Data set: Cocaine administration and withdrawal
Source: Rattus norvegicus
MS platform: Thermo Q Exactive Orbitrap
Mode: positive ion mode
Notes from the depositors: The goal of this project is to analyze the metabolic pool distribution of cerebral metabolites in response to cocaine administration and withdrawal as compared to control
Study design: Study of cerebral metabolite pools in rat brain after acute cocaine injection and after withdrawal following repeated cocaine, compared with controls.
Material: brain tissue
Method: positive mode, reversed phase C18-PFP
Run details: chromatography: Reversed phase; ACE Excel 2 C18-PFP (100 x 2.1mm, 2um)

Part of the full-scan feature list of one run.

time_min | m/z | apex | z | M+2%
6.01 | 453.1 | 8.6e4 | - | -
6.01 | 536.5 | 6.7e4 | - | -
6.01 | 326.2 | 6.2e4 | - | -
6.01 | 502.5 | 5.3e4 | - | -
6.01 | 658.8 | 4.9e4 | - | -
6.01 | 790.3 | 4.6e4 | - | -
6.01 | 675.1 | 4.5e4 | - | -
6.01 | 682.6 | 3.9e4 | - | -
6.01 | 531.9 | 3.8e4 | - | -
6.01 | 589.1 | 3.7e4 | - | -
6.01 | 565.3 | 3.5e4 | - | -
6.01 | 456.0 | 3.4e4 | - | -
6.01 | 663.3 | 3.4e4 | - | -
6.01 | 485.3 | 3.4e4 | - | -
6.01 | 523.7 | 3.1e4 | - | -
6.01 | 680.2 | 3.1e4 | - | -
6.01 | 530.1 | 3.1e4 | - | -
6.02 | 330.0 | 1.4e5 | - | -
6.02 | 207.9 | 1.4e5 | - | -
6.02 | 203.9 | 1.3e5 | - | -
6.02 | 176.1 | 1.3e5 | - | -
6.02 | 256.9 | 1.2e5 | - | -
6.02 | 206.1 | 1.1e5 | - | -
6.02 | 288.5 | 1.0e5 | - | -
6.02 | 274.2 | 6.0e4 | - | -
6.02 | 242.9 | 5.5e4 | - | -
6.02 | 160.3 | 4.7e4 | - | -
6.02 | 274.9 | 4.7e4 | - | -
6.02 | 315.1 | 4.2e4 | - | -
6.02 | 260.7 | 3.6e4 | - | -
6.02 | 358.2 | 3.2e4 | - | -
6.02 | 577.3 | 3.0e4 | - | -
6.02 | 256.2 | 5.9e4 | - | -
6.02 | 262.8 | 5.1e4 | - | -
6.02 | 391.1 | 4.6e4 | - | -
6.02 | 254.6 | 4.5e4 | - | -
6.02 | 271.0 | 4.1e4 | - | -
6.02 | 356.9 | 3.9e4 | - | -
6.02 | 312.1 | 3.5e4 | - | -
6.02 | 249.1 | 3.5e4 | - | -
